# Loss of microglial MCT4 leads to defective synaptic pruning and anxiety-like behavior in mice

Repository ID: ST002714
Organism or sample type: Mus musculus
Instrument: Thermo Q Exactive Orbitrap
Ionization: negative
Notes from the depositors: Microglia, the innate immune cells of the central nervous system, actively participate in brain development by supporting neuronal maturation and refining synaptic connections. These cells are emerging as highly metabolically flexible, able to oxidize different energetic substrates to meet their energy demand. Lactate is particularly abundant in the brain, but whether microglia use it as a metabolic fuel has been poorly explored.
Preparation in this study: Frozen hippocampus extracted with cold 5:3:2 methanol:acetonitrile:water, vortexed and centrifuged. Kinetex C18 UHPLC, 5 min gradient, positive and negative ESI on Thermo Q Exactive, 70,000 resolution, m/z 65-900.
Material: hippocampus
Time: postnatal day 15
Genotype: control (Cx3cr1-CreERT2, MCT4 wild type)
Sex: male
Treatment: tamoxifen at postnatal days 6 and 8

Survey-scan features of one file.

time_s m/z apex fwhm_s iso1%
254 228.931 1.8e4 6 -
254 182.988 1.5e4 15 -
254 223.019 1.3e4 5 -
254 128.958 7.9e3 15 -
254 187.888 4.0e3 18 -
254 184.889 3.9e3 6 -
255 100.998 2.3e4 2 -
255 222.926 4.5e3 5 -
255 162.899 3.1e3 9 -
256 274.906 7.4e3 18 -
256 242.941 5.4e3 23 -
256 258.852 5.1e3 16 -
256 322.873 4.3e3 7 -
256 147.029 3.9e3 5 -
256 311.013 3.4e3 14 -
256 116.932 6.4e3 4 -
256 162.018 4.4e3 12 -
256 142.061 4.1e3 7 -
257 318.848 4.2e3 29 -
257 177.902 3.8e3 27 -
257 260.852 8.2e3 10 -
257 188.887 4.3e3 14 -
258 353.856 3.8e3 4 -
258 116.932 8.4e3 5 -
258 254.864 5.4e3 20 -
258 320.062 4.5e3 7 -
258 125.059 3.5e3 3 -
258 96.044 3.3e3 9 -
259 74.023 9.1e4 16 -
259 86.023 8.4e4 23 -
259 187.071 3.6e3 7 -
259 137.023 3.6e3 12 -
259 132.019 3.6e3 5 -
259 116.078 3.4e3 5 -
260 161.895 4.5e3 3 -
260 171.076 3.5e3 4 -
260 233.924 3.2e3 4 -
260 316.847 2.9e3 5 -
260 233.154 2.7e3 6 -
260 183.875 3.3e3 4 -
261 92.024 8.5e4 6 -
261 115.002 5.1e3 2 -
261 136.039 4.4e3 8 -
261 149.060 3.1e3 3 -
261 242.079 2.9e3 3 -
261 217.988 2.8e3 7 -
261 123.038 2.7e3 5 -
262 139.039 3.7e3 5 -
262 78.965 3.1e3 8 -
262 262.852 1.0e4 21 -
262 116.932 6.9e3 8 -
262 269.861 4.3e3 23 -
262 336.795 3.8e3 9 -
262 339.796 3.8e3 31 -
262 95.983 3.7e3 6 -
262 342.798 3.7e3 19 -
262 195.938 3.4e3 16 -
262 171.066 3.3e3 7 -
262 389.309 3.0e3 5 -
262 241.217 2.7e3 6 -
263 136.014 4.0e3 6 -
264 100.998 6.1e4 5 -
264 90.008 1.7e4 7 -
264 99.990 1.1e4 4 -
264 80.000 8.4e3 4 -
264 116.923 6.7e3 4 -
264 82.016 4.7e3 11 -
264 162.887 8.4e3 10 -
264 165.040 3.2e3 8 -
265 115.002 5.9e3 8 -
265 136.968 3.6e3 4 -
265 255.960 2.7e3 4 -
265 130.956 3.5e3 4 -
265 207.998 3.3e3 4 -
266 161.889 8.3e3 2 -
266 96.971 6.0e3 7 -
266 315.848 2.9e3 7 -
266 254.906 4.1e3 22 -
266 111.044 3.6e3 8 -
266 134.071 3.6e3 7 -
267 208.108 3.5e3 5 -
268 92.024 8.2e4 6 -
268 130.058 3.4e3 21 -
268 353.856 3.3e3 6 -
268 192.077 3.2e3 8 -
268 144.029 2.9e3 4 -
269 102.054 3.8e3 30 -
269 129.018 3.6e3 9 -
269 164.977 2.9e3 5 -
269 266.862 4.3e3 8 -
269 149.034 3.8e3 20 -
269 137.054 3.5e3 6 -
269 112.954 3.3e3 5 -
269 187.888 2.9e3 12 -
269 96.044 2.9e3 6 -
270 86.023 8.9e4 5 -
270 161.889 6.5e3 10 -
270 85.003 5.0e4 27 -
270 115.002 4.4e3 5 -
270 286.912 3.5e3 15 -
270 123.030 3.3e3 5 -
270 194.056 2.9e3 12 -
270 241.217 2.7e3 5 -
271 156.040 3.9e3 10 -
271 159.040 3.7e3 12 -
271 139.014 3.4e3 5 -
271 159.938 2.9e3 6 -
271 250.867 4.0e3 29 -
271 136.014 3.6e3 10 -
271 189.077 3.5e3 16 -
272 116.923 7.9e3 7 -
272 129.004 3.9e3 4 -
272 184.072 3.3e3 9 -
272 125.023 3.3e3 9 -
272 175.953 2.9e3 7 -
272 183.076 2.8e3 6 -
272 75.007 9.2e4 25 3
272 162.887 8.1e3 21 -
272 150.961 3.0e3 5 -
273 92.024 7.5e4 3 -
273 270.860 4.6e3 15 -
273 336.795 3.6e3 4 -
273 96.044 3.1e3 20 -
273 177.948 2.8e3 4 -
273 126.904 2.8e3 6 -
273 145.061 3.4e3 14 -
273 108.027 2.9e3 5 -
274 283.264 3.7e3 24 -
274 228.063 3.6e3 14 -
274 142.989 2.9e3 6 -
274 213.149 2.8e3 6 -
274 140.070 2.8e3 5 -
274 177.077 2.7e3 4 -
275 98.971 6.5e4 3 -
275 134.071 3.6e3 9 -
275 92.024 7.3e4 7 -
276 95.979 9.2e4 6 -
276 100.022 4.2e3 20 -
276 161.912 2.9e3 14 -
276 354.852 2.9e3 4 -
276 115.002 5.0e3 5 -
276 134.895 3.9e3 4 -
276 146.071 3.4e3 6 -
276 76.011 2.7e3 7 -
277 116.923 6.1e3 5 -
277 266.862 2.8e3 3 -
278 129.018 3.3e3 15 -
278 130.013 3.8e3 10 -
279 161.889 4.7e3 7 -
279 172.949 2.8e3 7 -
280 96.959 8.3e4 6 -
280 100.998 4.6e4 8 -
280 156.040 3.7e3 20 -
280 123.030 3.5e3 21 -
280 317.922 3.1e3 11 -
280 168.998 2.8e3 5 -
280 336.795 2.8e3 6 -
280 183.076 3.3e3 4 -
280 108.027 3.2e3 5 -
280 142.024 3.2e3 13 -
280 153.021 3.1e3 5 -
281 154.011 3.2e3 25 -
281 274.906 3.0e3 5 -
281 125.070 2.8e3 4 -
281 95.979 9.4e4 8 -
281 128.070 3.6e3 23 -
281 137.023 3.3e3 10 -
281 182.874 3.2e3 7 -
281 125.023 3.1e3 5 -
281 144.073 3.0e3 9 -
282 115.002 4.4e3 10 -
282 186.899 3.3e3 10 -
282 277.874 3.0e3 4 -
282 195.939 2.9e3 6 -
282 314.928 2.9e3 3 -
283 99.990 9.6e3 12 -
284 233.154 2.8e3 9 -
285 99.018 9.5e4 39 -
285 96.959 7.8e4 7 -
285 92.024 7.5e4 5 -
285 85.003 5.4e4 7 -
285 134.071 3.3e3 6 -
285 144.029 3.2e3 13 -
285 108.027 2.8e3 7 -
285 94.984 5.0e3 4 -
285 161.889 4.5e3 5 -
285 153.021 3.5e3 13 -
285 143.020 3.0e3 6 -
285 300.912 3.0e3 8 -
285 137.054 2.8e3 5 -
286 254.906 3.9e3 20 -
286 195.938 2.9e3 5 -
286 183.102 3.4e3 3 -
286 149.035 2.9e3 4 -
286 133.922 2.8e3 7 -
286 200.892 2.7e3 8 -
287 126.904 3.5e3 12 -
287 354.852 3.2e3 13 -
287 167.982 3.0e3 10 -
287 311.013 2.9e3 18 -
287 140.977 4.3e3 24 -
288 95.979 1.0e5 2 -
288 92.024 7.5e4 5 -
288 116.923 7.4e3 17 -
288 115.002 4.4e3 8 -
288 189.077 3.8e3 13 -
288 220.959 3.1e3 3 -
288 106.013 2.9e3 6 -
288 235.871 2.7e3 5 -
289 95.979 8.6e4 5 -
289 91.029 8.0e4 13 -
289 83.000 3.6e3 12 -
289 318.848 3.3e3 5 -
289 123.038 3.2e3 25 -
289 92.973 3.2e3 10 -
289 194.056 3.1e3 4 -
289 159.040 2.8e3 7 -
289 130.956 2.9e3 9 -
290 100.998 3.6e4 9 -
290 99.924 8.6e3 2 -
290 150.961 3.3e3 7 -
291 75.018 2.9e3 9 -
292 76.968 8.3e4 5 -
292 83.026 5.1e3 12 -
292 187.071 4.0e3 34 -
292 172.141 3.3e3 9 -
292 97.028 3.1e3 4 -
292 112.986 3.1e3 3 -
292 228.064 3.0e3 3 -
292 222.976 2.9e3 4 -
293 95.979 8.8e4 5 -
293 192.077 2.7e3 6 -
293 161.889 3.3e3 10 -
294 200.892 3.9e3 3 -
294 212.989 3.1e3 8 -
294 187.061 3.0e3 8 -
294 168.988 2.7e3 4 -
296 115.002 4.5e3 4 -
296 145.061 3.8e3 8 -
296 177.902 2.8e3 5 -
297 103.013 9.9e4 43 -
297 91.029 7.9e4 7 -
297 116.923 5.9e3 15 -
297 125.071 3.1e3 6 -
299 99.990 1.2e4 4 -
